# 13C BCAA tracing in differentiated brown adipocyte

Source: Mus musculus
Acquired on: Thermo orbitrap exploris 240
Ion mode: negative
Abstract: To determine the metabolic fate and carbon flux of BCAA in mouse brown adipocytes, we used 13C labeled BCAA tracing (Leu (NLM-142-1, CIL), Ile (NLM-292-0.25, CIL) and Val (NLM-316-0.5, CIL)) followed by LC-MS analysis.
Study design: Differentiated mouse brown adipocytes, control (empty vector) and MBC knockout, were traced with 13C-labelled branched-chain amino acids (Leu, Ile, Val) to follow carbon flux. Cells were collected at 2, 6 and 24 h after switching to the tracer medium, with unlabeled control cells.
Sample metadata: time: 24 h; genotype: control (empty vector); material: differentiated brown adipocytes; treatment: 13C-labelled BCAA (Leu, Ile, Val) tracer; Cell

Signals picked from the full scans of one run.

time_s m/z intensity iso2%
336 223.9327 1.6e5 -
336 885.0864 1.3e5 -
336 125.0045 1.2e5 -
336 250.0215 1.1e5 -
337 306.0866 5.4e5 6
337 771.0646 1.7e5 -
337 304.0711 1.4e5 -
337 374.0362 1.0e5 -
338 521.0332 4.2e5 -
338 411.9834 2.2e5 -
338 364.0915 5.5e5 -
338 286.9780 4.3e5 -
338 244.0674 3.0e5 -
338 217.0485 2.0e5 -
338 418.0003 1.9e5 -
338 179.0381 1.4e5 -
338 297.9728 1.4e5 -
338 377.0994 1.1e5 -
338 342.0971 1.0e5 -
338 326.1097 9.2e4 -
338 328.1251 8.1e4 -
339 120.0852 1.0e6 12
339 323.0669 9.4e5 -
339 327.0634 7.6e5 -
339 497.2043 7.3e5 -
339 155.0018 6.6e5 -
339 383.1222 5.8e5 -
339 260.0711 3.9e5 -
339 217.0830 3.3e5 -
339 265.0443 2.9e5 -
339 203.0915 2.9e5 -
339 114.9363 2.2e5 -
339 74.0247 2.1e5 -
339 399.0960 2.0e5 -
339 296.0479 2.0e5 -
339 338.0560 1.8e5 -
339 278.0437 1.7e5 -
339 182.0319 1.6e5 -
339 293.1760 1.6e5 -
339 343.0367 1.6e5 -
339 225.0153 1.5e5 -
339 245.0779 1.4e5 -
339 386.1300 1.2e5 -
339 125.8991 1.2e5 -
339 403.0490 1.2e5 -
339 147.9466 1.1e5 -
339 163.0399 1.1e5 -
339 225.0517 1.0e5 -
339 202.0738 1.0e5 -
339 210.9996 9.9e4 -
339 263.1002 9.7e4 -
339 181.9660 9.7e4 -
339 360.1295 8.6e4 -
339 193.0255 8.6e4 -
339 398.1232 8.1e4 -
339 224.9589 7.8e4 -
339 217.0764 7.3e4 -
339 119.0818 7.3e4 -
340 379.1256 7.1e5 -
340 196.0615 6.2e5 -
340 262.0698 6.1e5 -
340 75.0362 5.6e5 -
340 316.1304 4.6e5 -
340 119.0261 4.0e5 -
340 352.1065 3.9e5 -
340 261.0478 3.2e5 -
340 231.0235 3.1e5 -
340 195.0775 2.3e5 -
340 376.1510 1.9e5 -
340 279.0778 1.7e5 -
340 153.0670 1.6e5 -
340 344.0721 1.1e5 -
340 437.1233 1.0e5 -
340 238.0253 1.0e5 -
340 405.1042 8.2e4 -
340 257.1523 8.1e4 -
340 345.1033 7.9e4 -
340 277.0511 7.7e4 -
341 193.0717 1.9e5 -
341 149.0455 1.5e5 -
342 259.1201 3.7e5 -
343 289.0614 7.3e5 8
343 352.0564 3.4e5 10
343 414.0756 1.8e5 -
343 190.0371 1.0e5 -
343 303.1101 9.5e4 -
343 325.0381 9.0e4 -
343 302.0730 8.1e5 -
343 224.0677 7.4e5 10
343 295.0573 1.8e5 -
343 278.0006 9.7e4 -
343 371.0638 9.4e4 -
344 119.0261 1.0e6 -
344 73.0295 6.9e5 -
344 242.0518 4.2e5 -
344 215.0328 3.7e5 35
344 102.0197 1.7e5 -
345 301.0566 7.0e5 -
345 181.0288 4.4e5 -
345 283.0287 1.2e5 -
346 194.9059 2.3e5 -
346 299.0064 2.0e5 -
347 114.0559 4.4e5 -
347 219.9776 7.7e4 -
348 121.0327 6.1e5 -
348 288.0619 1.8e5 -
348 116.0624 1.1e5 -
348 282.0944 9.3e4 -
348 323.1073 8.4e4 -
348 111.0200 3.5e5 -
348 171.0663 2.0e5 -
348 196.0616 1.6e5 -
349 146.9660 1.1e6 -
349 342.0825 8.6e5 -
349 333.0917 4.4e5 -
349 196.0591 1.8e5 -
349 256.0678 1.7e5 -
349 272.0453 1.2e5 -
349 354.0480 1.1e5 -
349 112.0153 8.2e4 -
349 337.0445 7.6e4 -
349 338.0710 7.5e4 -
350 155.0018 6.6e5 -
350 72.9931 3.5e5 -
350 315.0809 3.3e5 -
350 220.0075 2.5e5 -
350 375.1141 9.5e4 -
351 203.0674 1.0e5 -
352 116.0354 6.7e5 9
352 235.9536 2.2e5 -
352 213.0173 1.6e5 -
352 174.9925 1.4e5 -
352 240.0362 1.4e5 -
352 223.0200 1.3e5 -
352 99.0063 1.1e5 -
352 187.0724 9.4e4 -
352 148.0074 8.2e4 -
353 275.0541 2.2e5 -
353 143.9914 9.9e4 -
353 162.9824 2.1e5 -
353 177.0405 9.2e4 -
353 262.9552 8.8e4 -
354 172.9579 1.7e5 -
354 162.9398 1.4e5 -
354 94.9806 1.1e5 -
355 252.8925 2.5e5 -
355 155.0463 1.2e5 -
356 158.9947 6.1e5 -
356 150.0422 5.0e5 -
356 235.1816 4.3e5 -
356 207.0636 3.9e5 -
356 239.0773 3.5e5 -
356 236.1656 1.2e5 -
356 221.0667 1.1e5 -
357 219.0655 5.5e5 -
357 210.9627 1.9e5 -
357 159.9652 1.7e5 -
357 212.0331 1.5e5 -
357 267.0906 1.3e5 -
357 132.0667 1.0e5 -
357 415.0191 8.8e4 -
357 147.9467 8.7e4 -
357 299.0025 8.0e4 -
357 806.7455 7.6e4 -
358 336.9712 4.5e5 17
358 434.9477 3.3e5 -
358 296.9013 1.9e5 -
358 532.9249 1.7e5 -
358 630.9019 1.3e5 -
358 690.8082 1.3e5 -
358 132.9465 1.3e5 -
358 314.9804 1.1e5 -
358 170.9702 9.4e4 -
358 788.7663 9.2e4 -
358 592.8311 8.7e4 -
358 452.9014 1.1e6 24
358 550.8783 1.0e6 34
358 744.8533 1.0e6 -
358 784.7883 9.8e5 51
358 338.9287 9.3e5 21
358 648.8554 9.1e5 42
358 588.8344 6.9e5 44
358 356.9407 6.9e5 -
358 454.9174 6.6e5 -
358 746.8515 6.3e5 -
358 490.8571 6.1e5 31
358 436.9061 6.0e5 -
358 882.7655 5.4e5 -
358 187.0014 5.1e5 -
358 842.8297 4.1e5 -
358 884.7673 3.7e5 -
358 552.8944 3.6e5 -
358 604.8656 2.9e5 -
358 534.8836 2.8e5 -
358 240.9523 2.7e5 -
358 354.9241 2.1e5 -
358 735.8001 2.0e5 -
358 139.9756 2.0e5 -
358 114.9803 2.0e5 -
358 230.0437 1.9e5 -
